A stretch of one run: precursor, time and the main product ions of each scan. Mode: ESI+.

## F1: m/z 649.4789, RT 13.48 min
119.077 ; intensité 35 / 176.983 ; intensité 35 / 204.111 ; intensité 54 / 232.908 ; intensité 35 / 238.942 ; intensité 44 / 264.846 ; intensité 37 / 273.020 ; intensité 42 / 315.168 ; intensité 31 / 468.360 ; intensité 72 / 531.323 ; intensité 37 / 548.267 ; intensité 32 / 607.471 ; intensité 66 / 646.533 ; intensité 44 / 647.253 ; intensité 51 / 647.443 ; intensité 90 / 647.517 ; intensité 52 / 647.543 ; intensité 58 / 649.477 ; intensité 999

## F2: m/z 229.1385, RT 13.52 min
128.069 ; intensité 108 / 142.995 ; intensité 80 / 143.992 ; intensité 59 / 145.950 ; intensité 101 / 148.086 ; intensité 121 / 161.088 ; intensité 90 / 162.045 ; intensité 80 / 163.959 ; intensité 66 / 181.979 ; intensité 55 / 190.118 ; intensité 97 / 211.122 ; intensité 87 / 213.112 ; intensité 62 / 229.139 ; intensité 999

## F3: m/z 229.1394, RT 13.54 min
150.067 ; intensité 42 / 163.964 ; intensité 101 / 181.974 ; intensité 19 / 182.883 ; intensité 38 / 185.105 ; intensité 40 / 186.983 ; intensité 40 / 189.114 ; intensité 28 / 196.938 ; intensité 24 / 229.138 ; intensité 999

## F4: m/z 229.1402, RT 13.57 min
102.090 ; intensité 78 / 117.951 ; intensité 78 / 119.976 ; intensité 50 / 131.061 ; intensité 68 / 142.990 ; intensité 70 / 145.953 ; intensité 172 / 211.128 ; intensité 91 / 229.141 ; intensité 999

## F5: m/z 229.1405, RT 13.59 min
119.979 ; intensité 54 / 121.975 ; intensité 62 / 163.968 ; intensité 131 / 173.084 ; intensité 62 / 181.971 ; intensité 62 / 184.892 ; intensité 41 / 186.983 ; intensité 59 / 190.092 ; intensité 62 / 211.125 ; intensité 64 / 229.140 ; intensité 999

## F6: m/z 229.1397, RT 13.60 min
90.978 ; intensité 63 / 149.072 ; intensité 108 / 159.094 ; intensité 56 / 163.964 ; intensité 59 / 186.977 ; intensité 97 / 187.056 ; intensité 45 / 229.138 ; intensité 999

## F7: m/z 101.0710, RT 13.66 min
100.074 ; intensité 103 / 100.109 ; intensité 42 / 101.071 ; intensité 999

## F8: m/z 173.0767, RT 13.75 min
130.060 ; intensité 192 / 149.976 ; intensité 53 / 173.077 ; intensité 999

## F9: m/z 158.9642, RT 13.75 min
90.976 ; intensité 999

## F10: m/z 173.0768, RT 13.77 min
129.064 ; intensité 44 / 133.928 ; intensité 111 / 173.077 ; intensité 999

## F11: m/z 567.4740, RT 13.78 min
110.102 ; intensité 77 / 122.113 ; intensité 69 / 265.257 ; intensité 67 / 282.282 ; intensité 129 / 283.276 ; intensité 81 / 309.278 ; intensité 79 / 310.308 ; intensité 229 / 311.320 ; intensité 63 / 326.263 ; intensité 546 / 327.263 ; intensité 77 / 331.254 ; intensité 65 / 344.279 ; intensité 167 / 345.270 ; intensité 63 / 507.014 ; intensité 63 / 564.429 ; intensité 242 / 565.451 ; intensité 242 / 565.565 ; intensité 242 / 567.474 ; intensité 999

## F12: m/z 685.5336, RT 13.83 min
93.069 ; intensité 42 / 101.064 ; intensité 43 / 195.942 ; intensité 43 / 239.091 ; intensité 38 / 263.168 ; intensité 40 / 267.133 ; intensité 60 / 332.284 ; intensité 52 / 370.251 ; intensité 50 / 398.368 ; intensité 35 / 413.311 ; intensité 43 / 447.298 ; intensité 50 / 610.393 ; intensité 37 / 631.463 ; intensité 40 / 680.463 ; intensité 45 / 682.512 ; intensité 60 / 683.520 ; intensité 424 / 683.601 ; intensité 50 / 685.531 ; intensité 999

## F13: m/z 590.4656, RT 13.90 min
147.118 ; intensité 54 / 163.148 ; intensité 27 / 185.137 ; intensité 38 / 187.151 ; intensité 30 / 191.179 ; intensité 28 / 236.205 ; intensité 31 / 254.286 ; intensité 34 / 310.313 ; intensité 40 / 372.957 ; intensité 28 / 425.358 ; intensité 28 / 431.375 ; intensité 27 / 503.570 ; intensité 40 / 587.423 ; intensité 52 / 587.505 ; intensité 326 / 587.539 ; intensité 194 / 588.503 ; intensité 263 / 588.542 ; intensité 135 / 590.464 ; intensité 999

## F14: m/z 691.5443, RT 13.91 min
144.938 ; intensité 12 / 191.973 ; intensité 12 / 205.158 ; intensité 16 / 307.955 ; intensité 14 / 331.212 ; intensité 13 / 353.265 ; intensité 28 / 433.273 ; intensité 15 / 525.285 ; intensité 12 / 631.467 ; intensité 50 / 649.061 ; intensité 14 / 658.491 ; intensité 13 / 687.536 ; intensité 21 / 688.476 ; intensité 13 / 688.545 ; intensité 27 / 689.367 ; intensité 17 / 689.435 ; intensité 16 / 689.560 ; intensité 36 / 691.545 ; intensité 999

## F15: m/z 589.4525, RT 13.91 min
149.130 ; intensité 25 / 187.154 ; intensité 25 / 203.189 ; intensité 29 / 249.188 ; intensité 31 / 259.244 ; intensité 22 / 279.244 ; intensité 33 / 305.946 ; intensité 23 / 334.229 ; intensité 23 / 335.205 ; intensité 31 / 348.247 ; intensité 35 / 488.227 ; intensité 24 / 506.580 ; intensité 26 / 569.502 ; intensité 29 / 573.426 ; intensité 25 / 587.420 ; intensité 51 / 587.501 ; intensité 233 / 587.546 ; intensité 261 / 589.454 ; intensité 999

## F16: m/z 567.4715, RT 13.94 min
76.047 ; intensité 70 / 109.099 ; intensité 81 / 239.230 ; intensité 83 / 250.913 ; intensité 117 / 252.266 ; intensité 170 / 265.282 ; intensité 72 / 266.272 ; intensité 95 / 277.214 ; intensité 83 / 282.279 ; intensité 195 / 284.280 ; intensité 75 / 310.308 ; intensité 189 / 312.250 ; intensité 78 / 333.287 ; intensité 103 / 437.187 ; intensité 125 / 564.442 ; intensité 348 / 565.466 ; intensité 270 / 565.557 ; intensité 81 / 567.467 ; intensité 999

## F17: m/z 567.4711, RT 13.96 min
123.110 ; intensité 39 / 125.098 ; intensité 48 / 132.103 ; intensité 37 / 142.935 ; intensité 48 / 189.959 ; intensité 60 / 241.198 ; intensité 39 / 243.136 ; intensité 48 / 259.164 ; intensité 42 / 264.265 ; intensité 79 / 282.258 ; intensité 35 / 283.276 ; intensité 39 / 284.289 ; intensité 57 / 364.111 ; intensité 34 / 546.520 ; intensité 48 / 550.533 ; intensité 35 / 564.451 ; intensité 48 / 565.446 ; intensité 119 / 567.470 ; intensité 999

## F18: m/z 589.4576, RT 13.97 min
185.048 ; intensité 28 / 249.218 ; intensité 20 / 275.235 ; intensité 22 / 293.278 ; intensité 21 / 324.163 ; intensité 28 / 326.873 ; intensité 21 / 351.116 ; intensité 23 / 375.257 ; intensité 21 / 408.452 ; intensité 20 / 523.475 ; intensité 33 / 541.418 ; intensité 22 / 550.969 ; intensité 21 / 571.504 ; intensité 46 / 586.512 ; intensité 38 / 587.449 ; intensité 45 / 587.496 ; intensité 143 / 587.546 ; intensité 131 / 589.455 ; intensité 999

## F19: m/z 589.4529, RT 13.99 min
81.074 ; intensité 23 / 121.101 ; intensité 45 / 142.937 ; intensité 28 / 145.099 ; intensité 27 / 181.121 ; intensité 28 / 183.135 ; intensité 29 / 216.928 ; intensité 22 / 225.103 ; intensité 28 / 334.239 ; intensité 34 / 381.344 ; intensité 33 / 403.357 ; intensité 22 / 420.953 ; intensité 30 / 489.397 ; intensité 27 / 571.515 ; intensité 26 / 587.413 ; intensité 26 / 587.499 ; intensité 184 / 587.536 ; intensité 164 / 589.454 ; intensité 999

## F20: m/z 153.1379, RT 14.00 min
124.066 ; intensité 69 / 124.085 ; intensité 97 / 153.139 ; intensité 999

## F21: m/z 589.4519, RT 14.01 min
177.010 ; intensité 20 / 236.923 ; intensité 22 / 241.122 ; intensité 19 / 280.294 ; intensité 20 / 288.230 ; intensité 20 / 293.299 ; intensité 19 / 396.832 ; intensité 20 / 427.384 ; intensité 23 / 447.385 ; intensité 21 / 449.653 ; intensité 23 / 479.408 ; intensité 24 / 482.534 ; intensité 23 / 527.433 ; intensité 35 / 563.428 ; intensité 21 / 571.522 ; intensité 22 / 587.492 ; intensité 157 / 587.549 ; intensité 222 / 589.455 ; intensité 999

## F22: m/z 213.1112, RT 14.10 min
84.067 ; intensité 119 / 130.057 ; intensité 79 / 130.086 ; intensité 75 / 135.111 ; intensité 87 / 170.178 ; intensité 75 / 213.113 ; intensité 999

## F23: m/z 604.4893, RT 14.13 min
80.949 ; intensité 32 / 142.940 ; intensité 42 / 151.107 ; intensité 34 / 182.990 ; intensité 40 / 242.279 ; intensité 38 / 298.917 ; intensité 37 / 348.243 ; intensité 62 / 536.255 ; intensité 33 / 537.418 ; intensité 33 / 543.472 ; intensité 45 / 547.374 ; intensité 37 / 565.287 ; intensité 36 / 565.455 ; intensité 71 / 566.452 ; intensité 102 / 601.486 ; intensité 54 / 601.528 ; intensité 52 / 602.500 ; intensité 181 / 604.487 ; intensité 999

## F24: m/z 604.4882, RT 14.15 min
83.087 ; intensité 38 / 97.101 ; intensité 29 / 143.108 ; intensité 28 / 229.991 ; intensité 24 / 282.294 ; intensité 33 / 323.212 ; intensité 31 / 341.170 ; intensité 24 / 362.254 ; intensité 25 / 381.078 ; intensité 29 / 391.346 ; intensité 25 / 444.891 ; intensité 40 / 555.455 ; intensité 24 / 559.356 ; intensité 29 / 565.444 ; intensité 78 / 566.459 ; intensité 29 / 597.100 ; intensité 24 / 602.485 ; intensité 24 / 604.488 ; intensité 999

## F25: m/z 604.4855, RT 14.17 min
134.017 ; intensité 33 / 142.940 ; intensité 44 / 164.915 ; intensité 29 / 202.992 ; intensité 32 / 219.173 ; intensité 31 / 323.229 ; intensité 30 / 348.257 ; intensité 25 / 563.452 ; intensité 25 / 565.378 ; intensité 25 / 565.457 ; intensité 72 / 566.461 ; intensité 55 / 585.403 ; intensité 37 / 598.893 ; intensité 29 / 601.468 ; intensité 40 / 601.605 ; intensité 36 / 602.405 ; intensité 46 / 602.506 ; intensité 89 / 604.489 ; intensité 999

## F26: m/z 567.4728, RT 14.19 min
164.920 ; intensité 22 / 173.111 ; intensité 22 / 216.928 ; intensité 19 / 302.813 ; intensité 23 / 310.302 ; intensité 25 / 328.335 ; intensité 24 / 375.957 ; intensité 27 / 381.056 ; intensité 19 / 438.652 ; intensité 23 / 445.164 ; intensité 19 / 473.072 ; intensité 19 / 501.991 ; intensité 19 / 523.389 ; intensité 24 / 547.534 ; intensité 41 / 564.401 ; intensité 20 / 564.444 ; intensité 30 / 565.454 ; intensité 246 / 567.473 ; intensité 999

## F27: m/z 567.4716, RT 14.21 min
224.099 ; intensité 59 / 226.981 ; intensité 39 / 263.261 ; intensité 36 / 282.277 ; intensité 70 / 284.289 ; intensité 36 / 310.308 ; intensité 47 / 311.298 ; intensité 39 / 373.355 ; intensité 54 / 431.136 ; intensité 41 / 441.287 ; intensité 63 / 457.009 ; intensité 38 / 547.505 ; intensité 66 / 564.523 ; intensité 50 / 564.605 ; intensité 38 / 565.349 ; intensité 39 / 565.457 ; intensité 457 / 565.547 ; intensité 38 / 567.476 ; intensité 999

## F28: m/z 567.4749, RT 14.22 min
135.109 ; intensité 66 / 197.186 ; intensité 42 / 264.240 ; intensité 52 / 300.279 ; intensité 42 / 326.892 ; intensité 62 / 330.256 ; intensité 64 / 360.962 ; intensité 44 / 369.190 ; intensité 46 / 406.697 ; intensité 58 / 431.334 ; intensité 48 / 480.437 ; intensité 72 / 564.022 ; intensité 64 / 564.430 ; intensité 85 / 564.660 ; intensité 56 / 565.366 ; intensité 89 / 565.458 ; intensité 570 / 565.585 ; intensité 44 / 567.473 ; intensité 999

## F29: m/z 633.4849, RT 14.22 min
133.104 ; intensité 66 / 142.935 ; intensité 54 / 215.100 ; intensité 54 / 255.133 ; intensité 54 / 282.323 ; intensité 84 / 324.201 ; intensité 56 / 325.206 ; intensité 54 / 326.220 ; intensité 90 / 393.266 ; intensité 59 / 396.234 ; intensité 72 / 531.496 ; intensité 63 / 563.366 ; intensité 68 / 565.416 ; intensité 54 / 565.466 ; intensité 104 / 566.461 ; intensité 154 / 592.470 ; intensité 59 / 631.465 ; intensité 814 / 633.481 ; intensité 999

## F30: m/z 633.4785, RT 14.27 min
125.012 ; intensité 38 / 138.127 ; intensité 28 / 160.047 ; intensité 31 / 203.021 ; intensité 29 / 226.953 ; intensité 41 / 255.151 ; intensité 29 / 271.249 ; intensité 53 / 396.221 ; intensité 33 / 563.434 ; intensité 31 / 565.457 ; intensité 378 / 566.471 ; intensité 93 / 592.481 ; intensité 31 / 614.552 ; intensité 31 / 628.374 ; intensité 34 / 630.541 ; intensité 31 / 631.432 ; intensité 76 / 631.470 ; intensité 124 / 633.483 ; intensité 999

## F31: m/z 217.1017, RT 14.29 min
80.949 ; intensité 241 / 135.929 ; intensité 85 / 159.000 ; intensité 88 / 169.944 ; intensité 55 / 175.104 ; intensité 85 / 186.100 ; intensité 55 / 200.119 ; intensité 70 / 215.256 ; intensité 80 / 217.102 ; intensité 999

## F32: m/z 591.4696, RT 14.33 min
193.120 ; intensité 41 / 219.209 ; intensité 38 / 226.249 ; intensité 33 / 231.205 ; intensité 30 / 254.287 ; intensité 66 / 268.295 ; intensité 29 / 282.311 ; intensité 33 / 316.266 ; intensité 34 / 379.277 ; intensité 29 / 461.420 ; intensité 38 / 464.524 ; intensité 32 / 571.504 ; intensité 76 / 589.348 ; intensité 29 / 589.392 ; intensité 70 / 589.452 ; intensité 172 / 589.519 ; intensité 241 / 589.579 ; intensité 34 / 591.471 ; intensité 999

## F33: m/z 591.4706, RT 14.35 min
151.138 ; intensité 24 / 165.087 ; intensité 32 / 189.154 ; intensité 26 / 226.217 ; intensité 35 / 257.263 ; intensité 25 / 282.315 ; intensité 37 / 307.124 ; intensité 32 / 356.031 ; intensité 37 / 363.191 ; intensité 41 / 377.328 ; intensité 26 / 542.267 ; intensité 28 / 571.504 ; intensité 27 / 588.409 ; intensité 29 / 588.516 ; intensité 77 / 589.403 ; intensité 74 / 589.448 ; intensité 195 / 589.515 ; intensité 189 / 591.470 ; intensité 999

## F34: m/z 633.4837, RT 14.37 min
164.000 ; intensité 32 / 174.061 ; intensité 30 / 227.092 ; intensité 34 / 241.114 ; intensité 51 / 267.134 ; intensité 51 / 322.312 ; intensité 27 / 324.136 ; intensité 29 / 324.207 ; intensité 37 / 353.357 ; intensité 28 / 421.888 ; intensité 27 / 465.218 ; intensité 51 / 508.419 ; intensité 26 / 565.453 ; intensité 100 / 566.447 ; intensité 117 / 570.250 ; intensité 27 / 631.463 ; intensité 102 / 631.521 ; intensité 66 / 633.484 ; intensité 999

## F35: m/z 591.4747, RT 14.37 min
95.087 ; intensité 235 / 149.135 ; intensité 224 / 223.164 ; intensité 144 / 249.212 ; intensité 138 / 264.273 ; intensité 161 / 277.213 ; intensité 178 / 283.181 ; intensité 189 / 289.210 ; intensité 149 / 292.130 ; intensité 149 / 365.293 ; intensité 201 / 383.309 ; intensité 155 / 419.374 ; intensité 149 / 571.522 ; intensité 316 / 588.547 ; intensité 425 / 589.244 ; intensité 166 / 589.403 ; intensité 195 / 589.462 ; intensité 540 / 589.511 ; intensité 999

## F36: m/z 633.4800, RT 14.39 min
241.111 ; intensité 71 / 267.130 ; intensité 65 / 284.162 ; intensité 46 / 311.083 ; intensité 38 / 324.205 ; intensité 59 / 326.211 ; intensité 52 / 327.228 ; intensité 28 / 375.914 ; intensité 27 / 540.845 ; intensité 32 / 565.453 ; intensité 83 / 566.457 ; intensité 33 / 569.563 ; intensité 30 / 592.487 ; intensité 34 / 618.555 ; intensité 29 / 630.537 ; intensité 28 / 631.456 ; intensité 185 / 631.523 ; intensité 84 / 633.481 ; intensité 999

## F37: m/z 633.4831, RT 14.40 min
103.990 ; intensité 26 / 216.113 ; intensité 32 / 267.127 ; intensité 75 / 268.262 ; intensité 34 / 294.944 ; intensité 25 / 297.192 ; intensité 30 / 324.205 ; intensité 52 / 326.219 ; intensité 40 / 349.287 ; intensité 29 / 452.358 ; intensité 29 / 465.088 ; intensité 28 / 468.956 ; intensité 29 / 565.450 ; intensité 134 / 595.001 ; intensité 37 / 597.279 ; intensité 29 / 631.465 ; intensité 128 / 631.521 ; intensité 48 / 633.479 ; intensité 999

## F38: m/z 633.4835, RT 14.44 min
97.075 ; intensité 21 / 103.984 ; intensité 52 / 160.045 ; intensité 22 / 220.110 ; intensité 27 / 226.859 ; intensité 24 / 226.951 ; intensité 38 / 241.112 ; intensité 30 / 324.203 ; intensité 22 / 326.215 ; intensité 27 / 329.314 ; intensité 30 / 382.196 ; intensité 23 / 505.249 ; intensité 25 / 565.455 ; intensité 24 / 566.449 ; intensité 48 / 631.311 ; intensité 36 / 631.469 ; intensité 93 / 631.541 ; intensité 26 / 633.479 ; intensité 999

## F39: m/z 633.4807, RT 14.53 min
101.071 ; intensité 68 / 109.104 ; intensité 41 / 162.049 ; intensité 35 / 226.950 ; intensité 85 / 255.130 ; intensité 48 / 267.130 ; intensité 31 / 325.206 ; intensité 89 / 327.223 ; intensité 34 / 430.909 ; intensité 39 / 498.918 ; intensité 44 / 506.788 ; intensité 35 / 562.357 ; intensité 33 / 565.459 ; intensité 113 / 566.454 ; intensité 52 / 631.414 ; intensité 50 / 631.455 ; intensité 62 / 631.527 ; intensité 35 / 633.479 ; intensité 999

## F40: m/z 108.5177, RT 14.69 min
75.006 ; intensité 289 / 86.009 ; intensité 191 / 87.003 ; intensité 394 / 87.066 ; intensité 72 / 88.006 ; intensité 453 / 89.005 ; intensité 368 / 92.950 ; intensité 184 / 95.951 ; intensité 151 / 97.010 ; intensité 270 / 98.013 ; intensité 999 / 105.001 ; intensité 112 / 106.015 ; intensité 401 / 107.014 ; intensité 270

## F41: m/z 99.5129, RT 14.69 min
74.939 ; intensité 24 / 79.000 ; intensité 92 / 87.006 ; intensité 35 / 88.006 ; intensité 404 / 89.002 ; intensité 57 / 90.002 ; intensité 48 / 93.002 ; intensité 29 / 96.011 ; intensité 23 / 97.010 ; intensité 999 / 98.009 ; intensité 174

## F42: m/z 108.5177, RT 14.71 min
87.007 ; intensité 999 / 88.004 ; intensité 98 / 89.003 ; intensité 113 / 94.942 ; intensité 47 / 96.009 ; intensité 408 / 96.972 ; intensité 80 / 97.009 ; intensité 248 / 97.949 ; intensité 84 / 98.013 ; intensité 791 / 99.946 ; intensité 84 / 105.016 ; intensité 139 / 106.015 ; intensité 124

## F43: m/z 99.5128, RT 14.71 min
74.939 ; intensité 34 / 78.997 ; intensité 27 / 87.007 ; intensité 42 / 88.005 ; intensité 351 / 88.096 ; intensité 34 / 89.000 ; intensité 29 / 96.008 ; intensité 67 / 96.953 ; intensité 25 / 97.010 ; intensité 999 / 97.875 ; intensité 26 / 98.006 ; intensité 153

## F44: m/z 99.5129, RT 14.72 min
74.942 ; intensité 54 / 78.003 ; intensité 51 / 79.002 ; intensité 103 / 82.067 ; intensité 24 / 83.996 ; intensité 34 / 84.995 ; intensité 24 / 87.005 ; intensité 760 / 88.006 ; intensité 512 / 90.949 ; intensité 45 / 92.950 ; intensité 78 / 96.009 ; intensité 694 / 97.010 ; intensité 999 / 97.981 ; intensité 24 / 98.010 ; intensité 111

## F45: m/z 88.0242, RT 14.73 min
77.000 ; intensité 55 / 78.001 ; intensité 545 / 84.991 ; intensité 77 / 85.009 ; intensité 77 / 86.007 ; intensité 999 / 86.102 ; intensité 34

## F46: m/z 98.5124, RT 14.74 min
77.999 ; intensité 77 / 86.008 ; intensité 55 / 87.005 ; intensité 900 / 87.087 ; intensité 22 / 88.006 ; intensité 101 / 90.009 ; intensité 32 / 90.949 ; intensité 39 / 95.013 ; intensité 68 / 96.010 ; intensité 999 / 97.011 ; intensité 192

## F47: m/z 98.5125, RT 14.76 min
77.998 ; intensité 46 / 86.007 ; intensité 85 / 87.005 ; intensité 999 / 88.004 ; intensité 20 / 90.948 ; intensité 46 / 95.012 ; intensité 79 / 96.010 ; intensité 633 / 97.011 ; intensité 55

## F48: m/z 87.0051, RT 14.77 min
86.006 ; intensité 999 / 86.035 ; intensité 107 / 86.096 ; intensité 260 / 87.008 ; intensité 406

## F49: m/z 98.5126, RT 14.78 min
78.000 ; intensité 69 / 86.009 ; intensité 46 / 87.005 ; intensité 999 / 90.949 ; intensité 23 / 95.012 ; intensité 73 / 96.010 ; intensité 693 / 97.012 ; intensité 47

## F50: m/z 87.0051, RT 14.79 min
78.003 ; intensité 999 / 82.000 ; intensité 557 / 84.013 ; intensité 929 / 87.006 ; intensité 557

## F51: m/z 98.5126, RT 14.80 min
78.000 ; intensité 74 / 86.008 ; intensité 129 / 87.005 ; intensité 999 / 88.006 ; intensité 59 / 90.948 ; intensité 46 / 95.012 ; intensité 85 / 96.010 ; intensité 893 / 97.009 ; intensité 50

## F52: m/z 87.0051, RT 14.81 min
77.002 ; intensité 351 / 84.016 ; intensité 419 / 87.007 ; intensité 999

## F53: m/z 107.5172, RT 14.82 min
77.997 ; intensité 39 / 84.016 ; intensité 61 / 86.009 ; intensité 999 / 86.111 ; intensité 70 / 87.006 ; intensité 353 / 88.952 ; intensité 68 / 89.010 ; intensité 81 / 93.021 ; intensité 204 / 95.013 ; intensité 368 / 95.858 ; intensité 61 / 97.010 ; intensité 42 / 97.952 ; intensité 110 / 98.012 ; intensité 42 / 104.016 ; intensité 72

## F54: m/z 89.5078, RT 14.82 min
78.000 ; intensité 76 / 86.007 ; intensité 116 / 87.005 ; intensité 999

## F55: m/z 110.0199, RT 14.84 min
78.000 ; intensité 99 / 86.007 ; intensité 89 / 87.005 ; intensité 999 / 95.012 ; intensité 67 / 96.010 ; intensité 588 / 97.010 ; intensité 56 / 98.014 ; intensité 143 / 99.013 ; intensité 364 / 99.947 ; intensité 44 / 105.015 ; intensité 79 / 107.020 ; intensité 22 / 108.016 ; intensité 31 / 110.021 ; intensité 22

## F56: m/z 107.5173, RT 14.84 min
76.936 ; intensité 58 / 77.004 ; intensité 68 / 86.008 ; intensité 999 / 87.005 ; intensité 365 / 89.969 ; intensité 76 / 93.014 ; intensité 68 / 95.012 ; intensité 626 / 96.010 ; intensité 450 / 97.952 ; intensité 223 / 98.012 ; intensité 60 / 98.953 ; intensité 84 / 100.077 ; intensité 55 / 104.016 ; intensité 147 / 105.011 ; intensité 45

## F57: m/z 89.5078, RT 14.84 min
78.001 ; intensité 97 / 86.007 ; intensité 90 / 87.005 ; intensité 999 / 88.006 ; intensité 22

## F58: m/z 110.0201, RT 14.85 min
78.001 ; intensité 101 / 82.998 ; intensité 26 / 86.007 ; intensité 61 / 87.005 ; intensité 999 / 90.949 ; intensité 23 / 95.013 ; intensité 65 / 96.010 ; intensité 710 / 97.010 ; intensité 21 / 98.015 ; intensité 138 / 99.013 ; intensité 302 / 99.948 ; intensité 56 / 105.015 ; intensité 98 / 107.020 ; intensité 35 / 108.020 ; intensité 27

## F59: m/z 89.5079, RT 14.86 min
77.999 ; intensité 86 / 86.009 ; intensité 74 / 87.005 ; intensité 999

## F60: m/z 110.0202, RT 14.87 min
78.000 ; intensité 148 / 82.997 ; intensité 22 / 86.007 ; intensité 76 / 87.005 ; intensité 999 / 88.006 ; intensité 31 / 95.013 ; intensité 65 / 96.010 ; intensité 659 / 97.011 ; intensité 43 / 98.015 ; intensité 107 / 99.014 ; intensité 376 / 99.948 ; intensité 38 / 105.014 ; intensité 60 / 106.016 ; intensité 22 / 108.018 ; intensité 37 / 110.022 ; intensité 25

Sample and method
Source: Mus musculus
Instrument: maXis
Health: FVB, NASH driven HCC
Strain: C57Bl/6
Treatment: high-fat diet
Time: 5 months
Material: feces
Antibiotics: none
Method: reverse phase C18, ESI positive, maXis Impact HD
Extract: ethanol-water (9:1)
Study: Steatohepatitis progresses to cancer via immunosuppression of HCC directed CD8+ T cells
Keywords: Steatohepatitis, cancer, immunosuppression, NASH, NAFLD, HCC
